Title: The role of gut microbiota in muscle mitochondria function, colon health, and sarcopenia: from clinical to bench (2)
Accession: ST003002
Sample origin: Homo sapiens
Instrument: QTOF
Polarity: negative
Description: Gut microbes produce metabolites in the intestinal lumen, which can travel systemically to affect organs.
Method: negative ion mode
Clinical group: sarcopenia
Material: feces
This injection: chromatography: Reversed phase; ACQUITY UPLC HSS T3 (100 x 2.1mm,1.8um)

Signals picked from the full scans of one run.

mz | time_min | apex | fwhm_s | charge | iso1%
221.082 | 3.75 | 6.4e2 | 3 | - | -
481.243 | 3.75 | 4.5e2 | 2 | - | -
195.933 | 3.75 | 3.4e2 | 5 | - | -
206.082 | 3.76 | 1.1e3 | 3 | - | -
111.082 | 3.76 | 9.6e2 | 2 | - | -
261.134 | 3.76 | 9.0e2 | 3 | - | -
317.159 | 3.76 | 5.8e2 | 3 | - | -
192.958 | 3.76 | 4.1e2 | 57 | - | -
981.016 | 3.77 | 3.6e2 | 57 | - | -
271.096 | 3.78 | 7.1e2 | 6 | - | -
349.048 | 3.78 | 3.8e2 | 10 | - | -
473.911 | 3.79 | 1.1e3 | 4 | - | -
477.922 | 3.79 | 8.1e2 | 5 | - | -
331.082 | 3.79 | 3.9e2 | 10 | - | -
165.056 | 3.80 | 1.0e3 | 4 | - | -
413.054 | 3.80 | 6.6e2 | 4 | - | -
109.030 | 3.80 | 6.3e2 | 5 | - | -
437.935 | 3.80 | 6.1e2 | 6 | - | -
439.941 | 3.80 | 4.6e2 | 4 | - | -
244.064 | 3.80 | 4.4e2 | 2 | - | -
398.048 | 3.80 | 3.9e2 | 2 | - | -
329.067 | 3.80 | 2.9e2 | 3 | - | -
475.917 | 3.80 | 9.4e2 | 5 | - | -
307.082 | 3.80 | 5.4e2 | 8 | - | -
483.258 | 3.80 | 5.4e2 | 2 | - | -
225.112 | 3.80 | 5.3e2 | 6 | - | -
411.038 | 3.80 | 4.8e2 | 10 | - | -
312.059 | 3.80 | 4.0e2 | 26 | - | -
287.103 | 3.80 | 3.7e2 | 3 | - | -
254.058 | 3.80 | 3.5e2 | 3 | - | -
427.063 | 3.80 | 3.1e2 | 2 | - | -
505.209 | 3.81 | 8.6e2 | 4 | - | -
179.118 | 3.82 | 1.2e3 | 3 | - | -
285.078 | 3.82 | 3.2e2 | 6 | - | -
275.150 | 3.83 | 6.5e2 | 3 | - | -
236.093 | 3.83 | 5.5e2 | 2 | - | -
289.073 | 3.83 | 2.9e2 | 4 | - | -
305.066 | 3.84 | 3.4e2 | 2 | - | -
303.089 | 3.84 | 3.2e2 | 6 | - | -
303.138 | 3.84 | 3.1e2 | 3 | - | -
309.040 | 3.85 | 3.7e2 | 3 | - | -
390.053 | 3.85 | 9.2e2 | 3 | - | -
548.270 | 3.85 | 8.0e2 | 3 | - | -
157.087 | 3.85 | 7.9e2 | 33 | - | -
327.050 | 3.85 | 5.4e2 | 10 | - | -
361.094 | 3.85 | 4.6e2 | 9 | - | -
858.399 | 3.85 | 3.5e2 | 2 | - | -
283.155 | 3.86 | 1.3e3 | 3 | - | -
462.006 | 3.86 | 1.2e3 | 3 | - | -
464.003 | 3.86 | 1.1e3 | 3 | - | -
293.106 | 3.86 | 8.9e2 | 4 | - | -
399.133 | 3.86 | 7.7e2 | 3 | - | -
386.140 | 3.86 | 6.7e2 | 3 | - | -
466.001 | 3.86 | 3.7e2 | 2 | - | -
430.025 | 3.86 | 3.4e2 | 2 | - | -
393.893 | 3.86 | 3.0e2 | 5 | - | -
465.124 | 3.86 | 2.8e2 | 4 | - | -
361.222 | 3.87 | 1.3e3 | 6 | 1 | 29
248.093 | 3.87 | 4.7e2 | 3 | - | -
231.123 | 3.87 | 4.7e2 | 3 | - | -
323.148 | 3.87 | 4.5e2 | 2 | - | -
424.217 | 3.87 | 4.0e2 | 3 | - | -
392.052 | 3.87 | 3.4e2 | 2 | - | -
493.114 | 3.87 | 2.9e2 | 3 | - | -
345.097 | 3.88 | 5.3e2 | 6 | - | -
195.932 | 3.88 | 3.1e2 | 4 | - | -
243.898 | 3.88 | 2.8e2 | 7 | - | -
299.150 | 3.89 | 6.6e2 | 3 | - | -
325.035 | 3.89 | 4.8e2 | 7 | - | -
186.114 | 3.89 | 4.3e2 | 2 | - | -
301.072 | 3.90 | 1.0e3 | 4 | - | -
289.165 | 3.90 | 4.8e2 | 2 | - | -
281.045 | 3.90 | 4.6e2 | 6 | - | -
265.051 | 3.90 | 4.1e2 | 17 | - | -
983.990 | 3.90 | 3.3e2 | 37 | - | -
305.150 | 3.90 | 9.3e2 | 3 | - | -
217.107 | 3.90 | 4.7e2 | 2 | - | -
199.097 | 3.90 | 4.6e2 | 11 | - | -
243.124 | 3.90 | 4.4e2 | 18 | - | -
307.165 | 3.90 | 3.4e2 | 2 | - | -
402.071 | 3.91 | 8.7e2 | 4 | - | -
345.133 | 3.91 | 7.9e2 | 3 | - | -
200.129 | 3.91 | 7.7e2 | 3 | - | -
348.165 | 3.91 | 7.6e2 | 3 | - | -
331.120 | 3.91 | 5.8e2 | 12 | - | -
475.909 | 3.91 | 4.8e2 | 7 | - | -
408.131 | 3.91 | 3.5e2 | 3 | - | -
109.030 | 3.91 | 3.4e2 | 2 | - | -
441.049 | 3.92 | 5.6e2 | 3 | - | -
321.145 | 3.92 | 5.4e2 | 3 | - | -
467.946 | 3.92 | 5.1e2 | 3 | - | -
339.050 | 3.92 | 3.2e2 | 5 | - | -
404.062 | 3.93 | 1.3e3 | 3 | - | -
379.058 | 3.93 | 6.8e2 | 3 | - | -
505.919 | 3.93 | 5.7e2 | 2 | - | -
503.919 | 3.93 | 4.9e2 | 3 | - | -
275.148 | 3.93 | 4.1e2 | 2 | - | -
375.108 | 3.94 | 1.1e3 | 3 | 1 | 28
469.943 | 3.94 | 3.6e2 | 3 | - | -
317.151 | 3.94 | 3.1e2 | 9 | - | -
121.066 | 3.95 | 6.5e2 | 2 | - | -
309.134 | 3.95 | 6.2e2 | 5 | - | -
170.884 | 3.95 | 2.4e2 | 5 | - | -
187.007 | 3.95 | 4.5e2 | 5 | - | -
327.088 | 3.95 | 4.3e2 | 10 | - | -
233.062 | 3.95 | 3.5e2 | 6 | - | -
241.117 | 3.96 | 5.1e2 | 2 | - | -
287.149 | 3.96 | 4.9e2 | 3 | - | -
319.093 | 3.97 | 3.9e2 | 2 | - | -
213.113 | 3.97 | 3.3e2 | 5 | - | -
119.037 | 3.97 | 2.6e2 | 5 | - | -
217.851 | 3.97 | 2.6e2 | 4 | - | -
259.118 | 3.98 | 4.1e2 | 3 | - | -
209.081 | 3.98 | 3.4e2 | 2 | - | -
203.832 | 3.98 | 3.3e2 | 9 | - | -
317.105 | 3.98 | 3.3e2 | 5 | - | -
283.064 | 3.98 | 2.5e2 | 3 | - | -
238.073 | 3.99 | 6.5e2 | 3 | - | -
187.861 | 3.99 | 3.6e2 | 15 | - | -
316.912 | 4.00 | 1.1e3 | 3 | - | -
386.155 | 4.00 | 9.8e2 | 3 | - | -
136.077 | 4.00 | 9.8e2 | 3 | - | -
361.135 | 4.00 | 5.4e2 | 2 | - | -
298.948 | 4.00 | 4.0e2 | 2 | - | -
314.062 | 4.00 | 3.7e2 | 4 | - | -
359.136 | 4.00 | 1.1e3 | 3 | - | -
318.909 | 4.00 | 1.1e3 | 4 | - | -
261.161 | 4.00 | 9.6e2 | 3 | - | -
236.093 | 4.00 | 7.1e2 | 3 | - | -
111.076 | 4.00 | 5.3e2 | 2 | - | -
223.841 | 4.00 | 4.6e2 | 36 | - | -
376.922 | 4.00 | 3.8e2 | 2 | - | -
214.030 | 4.00 | 3.6e2 | 3 | - | -
320.906 | 4.00 | 3.4e2 | 2 | - | -
155.065 | 4.01 | 1.4e3 | 4 | - | -
337.046 | 4.01 | 4.8e2 | 5 | - | -
307.166 | 4.01 | 3.5e2 | 2 | - | -
245.093 | 4.02 | 4.7e2 | 2 | - | -
209.949 | 4.02 | 4.6e2 | 36 | - | -
215.129 | 4.02 | 4.4e2 | 44 | - | -
489.942 | 4.02 | 3.8e2 | 2 | - | -
521.250 | 4.02 | 3.8e2 | 4 | - | -
365.079 | 4.03 | 1.0e3 | 4 | - | -
548.269 | 4.03 | 7.8e2 | 6 | - | -
453.967 | 4.03 | 5.1e2 | 2 | - | -
367.078 | 4.03 | 4.0e2 | 4 | - | -
224.826 | 4.03 | 3.1e2 | 6 | - | -
271.154 | 4.04 | 4.1e2 | 11 | - | -
285.108 | 4.05 | 6.5e2 | 4 | - | -
485.108 | 4.05 | 3.2e2 | 2 | - | -
374.051 | 4.06 | 8.4e2 | 3 | - | -
286.070 | 4.06 | 5.6e2 | 4 | - | -
453.152 | 4.06 | 5.5e2 | 5 | - | -
289.164 | 4.06 | 4.7e2 | 2 | - | -
304.119 | 4.06 | 4.4e2 | 2 | - | -
367.115 | 4.06 | 3.9e2 | 2 | - | -
381.105 | 4.06 | 3.5e2 | 2 | - | -
241.108 | 4.06 | 2.7e2 | 3 | - | -
157.054 | 4.06 | 2.5e2 | 2 | - | -
249.051 | 4.07 | 1.4e3 | 3 | - | -
142.066 | 4.07 | 1.4e3 | 3 | - | -
174.056 | 4.07 | 1.1e3 | 3 | - | -
236.056 | 4.07 | 1.1e3 | 3 | - | -
127.870 | 4.07 | 1.1e3 | 5 | - | -
407.123 | 4.07 | 1.0e3 | 3 | - | -
289.044 | 4.07 | 1.0e3 | 4 | - | -
421.103 | 4.07 | 9.1e2 | 3 | - | -
423.118 | 4.07 | 9.0e2 | 3 | - | -
265.047 | 4.07 | 7.6e2 | 5 | - | -
381.191 | 4.07 | 7.3e2 | 3 | - | -
190.051 | 4.07 | 6.0e2 | 3 | - | -
191.046 | 4.07 | 5.8e2 | 3 | - | -
437.098 | 4.07 | 5.5e2 | 3 | - | -
363.098 | 4.07 | 4.8e2 | 3 | - | -
346.971 | 4.07 | 4.2e2 | 5 | - | -
129.056 | 4.07 | 4.1e2 | 4 | - | -
425.133 | 4.07 | 3.9e2 | 3 | - | -
284.057 | 4.07 | 3.7e2 | 3 | - | -
362.055 | 4.07 | 3.7e2 | 3 | - | -
955.968 | 4.07 | 3.6e2 | 19 | - | -
283.061 | 4.07 | 3.4e2 | 4 | - | -
234.041 | 4.07 | 3.1e2 | 2 | - | -
131.070 | 4.07 | 3.1e2 | 3 | - | -
375.099 | 4.07 | 2.9e2 | 2 | - | -
349.119 | 4.08 | 1.1e3 | 3 | - | -
146.061 | 4.08 | 1.0e3 | 3 | - | -
132.046 | 4.08 | 7.1e2 | 4 | - | -
218.045 | 4.08 | 6.2e2 | 3 | - | -
324.015 | 4.08 | 6.0e2 | 4 | - | -
186.114 | 4.08 | 5.4e2 | 3 | - | -
347.102 | 4.08 | 4.4e2 | 2 | - | -
405.109 | 4.08 | 4.3e2 | 3 | - | -
439.112 | 4.08 | 3.5e2 | 3 | - | -
172.041 | 4.08 | 3.0e2 | 2 | - | -
293.107 | 4.09 | 4.6e2 | 3 | - | -
109.030 | 4.09 | 4.4e2 | 5 | - | -
520.161 | 4.09 | 4.2e2 | 2 | - | -
567.313 | 4.10 | 1.1e3 | 2 | - | -
473.910 | 4.10 | 5.2e2 | 4 | - | -
413.054 | 4.10 | 4.8e2 | 2 | - | -
257.139 | 4.10 | 3.5e2 | 4 | - | -
518.145 | 4.10 | 2.8e2 | 4 | - | -
159.044 | 4.10 | 2.7e2 | 3 | - | -
380.097 | 4.10 | 1.3e3 | 3 | - | -
439.951 | 4.10 | 7.9e2 | 4 | - | -
181.050 | 4.10 | 7.2e2 | 4 | - | -
351.062 | 4.10 | 6.4e2 | 3 | - | -
262.024 | 4.10 | 6.0e2 | 5 | - | -
441.950 | 4.10 | 5.4e2 | 2 | - | -
353.077 | 4.10 | 5.1e2 | 2 | - | -
245.139 | 4.10 | 4.4e2 | 3 | - | -
259.118 | 4.10 | 3.6e2 | 2 | - | -
213.112 | 4.10 | 3.0e2 | 4 | - | -
317.102 | 4.11 | 1.2e3 | 3 | - | -
475.925 | 4.11 | 8.5e2 | 3 | - | -
477.924 | 4.11 | 7.0e2 | 3 | - | -
305.150 | 4.11 | 5.7e2 | 3 | - | -
455.166 | 4.11 | 3.8e2 | 3 | - | -
183.064 | 4.12 | 7.1e2 | 2 | - | -
309.039 | 4.12 | 5.6e2 | 19 | - | -
259.050 | 4.13 | 8.5e2 | 3 | - | -
431.174 | 4.13 | 3.9e2 | 3 | - | -
466.290 | 4.13 | 3.1e2 | 4 | - | -
319.128 | 4.14 | 7.2e2 | 3 | - | -
398.155 | 4.14 | 4.4e2 | 3 | - | -
185.082 | 4.14 | 2.8e2 | 3 | - | -
229.108 | 4.15 | 8.0e2 | 3 | - | -
371.136 | 4.15 | 5.7e2 | 2 | - | -
239.107 | 4.15 | 6.5e2 | 3 | - | -
343.082 | 4.15 | 5.2e2 | 7 | - | -
485.108 | 4.15 | 2.8e2 | 4 | - | -
365.079 | 4.16 | 1.3e3 | 3 | - | -
289.165 | 4.16 | 1.2e3 | 3 | - | -
283.097 | 4.16 | 7.3e2 | 3 | - | -
489.941 | 4.16 | 7.2e2 | 2 | - | -
659.210 | 4.16 | 5.4e2 | 2 | - | -
491.941 | 4.16 | 5.4e2 | 2 | - | -
367.077 | 4.16 | 5.2e2 | 3 | - | -
487.123 | 4.16 | 4.9e2 | 6 | - | -
453.965 | 4.16 | 4.6e2 | 2 | - | -
414.079 | 4.16 | 4.4e2 | 3 | - | -
430.045 | 4.16 | 4.3e2 | 2 | - | -
312.058 | 4.16 | 2.8e2 | 11 | - | -
351.084 | 4.17 | 8.0e2 | 4 | - | -
241.121 | 4.17 | 5.8e2 | 3 | - | -
117.020 | 4.17 | 5.5e2 | 6 | - | -
359.207 | 4.17 | 3.1e2 | 6 | - | -
477.116 | 4.18 | 2.8e2 | 3 | - | -
122.894 | 4.19 | 3.7e2 | 9 | - | -
457.182 | 4.19 | 6.1e2 | 2 | - | -
225.927 | 4.19 | 4.7e2 | 17 | - | -
109.030 | 4.19 | 3.9e2 | 7 | - | -
143.865 | 4.20 | 1.3e3 | 19 | - | -
483.259 | 4.20 | 7.5e2 | 11 | - | -
231.123 | 4.20 | 6.0e2 | 3 | - | -
192.958 | 4.20 | 4.8e2 | 26 | - | -
245.139 | 4.20 | 4.1e2 | 3 | - | -
597.272 | 4.20 | 4.0e2 | 3 | - | -
168.887 | 4.20 | 3.8e2 | 11 | - | -
301.143 | 4.21 | 6.0e2 | 2 | - | -
439.948 | 4.21 | 5.1e2 | 3 | - | -
209.949 | 4.21 | 4.2e2 | 6 | - | -
141.017 | 4.21 | 3.5e2 | 3 | - | -
268.069 | 4.21 | 2.9e2 | 3 | - | -
345.154 | 4.22 | 5.2e2 | 2 | - | -
216.124 | 4.22 | 4.2e2 | 2 | - | -
201.834 | 4.22 | 3.9e2 | 19 | - | -
195.933 | 4.22 | 3.4e2 | 8 | - | -
441.948 | 4.23 | 3.9e2 | 4 | - | -
241.108 | 4.23 | 3.6e2 | 3 | - | -
255.065 | 4.23 | 3.2e2 | 3 | - | -
244.155 | 4.23 | 2.8e2 | 2 | - | -
243.124 | 4.24 | 7.1e2 | 9 | - | -
307.166 | 4.24 | 6.5e2 | 4 | - | -
461.237 | 4.24 | 4.8e2 | 4 | - | -
265.145 | 4.24 | 3.7e2 | 2 | - | -
574.162 | 4.24 | 1.1e3 | 3 | 1 | 44
599.267 | 4.24 | 8.4e2 | 3 | - | -
648.112 | 4.24 | 8.1e2 | 2 | - | -
605.223 | 4.24 | 8.0e2 | 3 | - | -
646.115 | 4.24 | 7.5e2 | 2 | - | -
567.278 | 4.24 | 6.5e2 | 3 | - | -
543.232 | 4.24 | 6.5e2 | 3 | - | -
801.366 | 4.24 | 5.6e2 | 2 | - | -
628.180 | 4.25 | 5.8e2 | 2 | - | -
99.082 | 4.26 | 4.3e2 | 5 | - | -
514.891 | 4.26 | 2.7e2 | 8 | - | -
259.050 | 4.27 | 9.6e2 | 3 | - | -
380.098 | 4.27 | 8.1e2 | 3 | - | -
271.191 | 4.27 | 5.9e2 | 3 | - | -
183.064 | 4.27 | 5.7e2 | 3 | - | -
351.100 | 4.27 | 5.6e2 | 2 | - | -
331.065 | 4.27 | 5.0e2 | 3 | - | -
143.071 | 4.27 | 4.3e2 | 4 | - | -
481.243 | 4.27 | 4.1e2 | 2 | - | -
310.129 | 4.28 | 9.7e2 | 3 | - | -
149.009 | 4.28 | 7.1e2 | 3 | - | -
317.102 | 4.28 | 6.3e2 | 5 | - | -
475.963 | 4.28 | 5.9e2 | 2 | - | -
475.217 | 4.28 | 5.8e2 | 5 | - | -
406.070 | 4.28 | 5.3e2 | 3 | - | -
262.024 | 4.28 | 4.3e2 | 2 | - | -
385.167 | 4.28 | 4.2e2 | 2 | - | -
273.134 | 4.28 | 4.1e2 | 3 | - | -
633.291 | 4.29 | 9.9e2 | 7 | 1 | 47
289.905 | 4.29 | 8.9e2 | 3 | - | -
291.902 | 4.29 | 6.0e2 | 3 | - | -
477.960 | 4.29 | 5.7e2 | 3 | - | -
439.987 | 4.29 | 4.3e2 | 2 | - | -
317.151 | 4.30 | 4.9e2 | 15 | - | -
186.114 | 4.31 | 3.7e2 | 2 | - | -
466.233 | 4.32 | 6.9e2 | 5 | - | -
223.841 | 4.32 | 5.1e2 | 17 | - | -
502.210 | 4.32 | 3.5e2 | 2 | - | -
224.827 | 4.32 | 2.9e2 | 6 | - | -
164.066 | 4.33 | 6.5e2 | 3 | - | -
209.949 | 4.33 | 4.1e2 | 7 | - | -
243.031 | 4.33 | 3.1e2 | 4 | - | -
120.076 | 4.34 | 5.8e2 | 2 | - | -
201.802 | 4.34 | 5.2e2 | 10 | - | -
187.861 | 4.34 | 3.3e2 | 7 | - | -
222.830 | 4.34 | 3.3e2 | 8 | - | -
351.183 | 4.34 | 6.9e2 | 4 | - | -
319.129 | 4.34 | 5.2e2 | 2 | - | -
275.141 | 4.34 | 4.0e2 | 3 | - | -
307.165 | 4.35 | 4.6e2 | 3 | - | -
241.107 | 4.35 | 3.7e2 | 5 | - | -
122.894 | 4.35 | 3.5e2 | 5 | - | -
257.131 | 4.35 | 3.4e2 | 2 | - | -
303.135 | 4.38 | 1.2e3 | 5 | - | -
259.145 | 4.38 | 9.3e2 | 4 | - | -
649.285 | 4.38 | 7.9e2 | 3 | - | -
335.161 | 4.39 | 1.3e3 | 3 | 1 | 25
157.087 | 4.39 | 1.2e3 | 37 | - | -
373.149 | 4.39 | 5.3e2 | 3 | - | -
466.291 | 4.39 | 4.6e2 | 8 | - | -
647.268 | 4.39 | 4.2e2 | 3 | - | -
141.017 | 4.39 | 3.8e2 | 9 | - | -
331.112 | 4.39 | 3.1e2 | 3 | - | -
441.828 | 4.40 | 1.2e3 | 3 | - | -
271.061 | 4.40 | 8.8e2 | 6 | - | -
345.154 | 4.40 | 5.4e2 | 3 | - | -
443.825 | 4.40 | 4.1e2 | 2 | - | -
345.097 | 4.40 | 3.9e2 | 3 | - | -
345.227 | 4.40 | 3.5e2 | 6 | - | -
150.002 | 4.41 | 1.4e3 | 3 | - | -
343.212 | 4.41 | 1.3e3 | 14 | - | -
439.831 | 4.41 | 1.0e3 | 3 | - | -
280.129 | 4.41 | 5.4e2 | 2 | - | -
370.003 | 4.41 | 4.6e2 | 2 | - | -
227.128 | 4.42 | 5.4e2 | 9 | - | -
311.962 | 4.42 | 5.4e2 | 2 | - | -
468.249 | 4.42 | 5.3e2 | 5 | - | -
232.984 | 4.42 | 5.1e2 | 3 | - | -
349.935 | 4.42 | 5.0e2 | 3 | - | -
347.938 | 4.42 | 4.6e2 | 2 | - | -
572.146 | 4.42 | 3.9e2 | 2 | - | -
519.233 | 4.43 | 6.6e2 | 2 | - | -
129.092 | 4.43 | 4.7e2 | 3 | - | -
568.233 | 4.43 | 4.3e2 | 2 | - | -
608.124 | 4.43 | 4.2e2 | 2 | - | -
521.205 | 4.43 | 2.7e2 | 4 | - | -
414.186 | 4.44 | 7.3e2 | 5 | - | -
607.311 | 4.44 | 5.9e2 | 13 | - | -
387.168 | 4.44 | 5.6e2 | 4 | - | -
115.077 | 4.44 | 4.6e2 | 5 | - | -
449.052 | 4.44 | 4.2e2 | 2 | - | -
257.165 | 4.44 | 3.7e2 | 4 | - | -
359.207 | 4.44 | 3.5e2 | 7 | - | -
373.153 | 4.44 | 7.9e2 | 4 | - | -
365.079 | 4.44 | 7.8e2 | 4 | - | -
351.191 | 4.44 | 7.6e2 | 5 | - | -
136.077 | 4.44 | 6.6e2 | 2 | - | -
489.944 | 4.44 | 5.0e2 | 3 | - | -
400.170 | 4.44 | 4.5e2 | 2 | - | -
491.941 | 4.44 | 4.0e2 | 2 | - | -
367.077 | 4.44 | 4.0e2 | 2 | - | -
430.046 | 4.44 | 3.9e2 | 5 | - | -
427.069 | 4.45 | 1.1e3 | 4 | - | -
351.085 | 4.45 | 7.0e2 | 7 | - | -
414.078 | 4.45 | 4.3e2 | 5 | - | -
375.144 | 4.45 | 3.9e2 | 2 | - | -
443.191 | 4.45 | 3.8e2 | 2 | - | -
479.939 | 4.46 | 7.9e2 | 3 | - | -
161.061 | 4.46 | 7.6e2 | 3 | - | -
353.079 | 4.46 | 7.2e2 | 4 | - | -
207.066 | 4.46 | 7.2e2 | 2 | - | -
443.963 | 4.46 | 6.5e2 | 4 | - | -
357.136 | 4.46 | 3.9e2 | 2 | - | -
497.135 | 4.46 | 3.6e2 | 12 | - | -
429.079 | 4.46 | 3.5e2 | 3 | - | -
477.939 | 4.47 | 9.6e2 | 2 | - | -
441.961 | 4.47 | 8.9e2 | 3 | - | -
439.951 | 4.47 | 8.8e2 | 4 | - | -
163.076 | 4.47 | 5.1e2 | 2 | - | -
381.191 | 4.48 | 1.1e3 | 3 | - | -
544.238 | 4.48 | 7.6e2 | 3 | - | -
475.927 | 4.48 | 6.4e2 | 3 | - | -
595.255 | 4.48 | 4.9e2 | 7 | - | -
269.140 | 4.48 | 3.1e2 | 4 | - | -
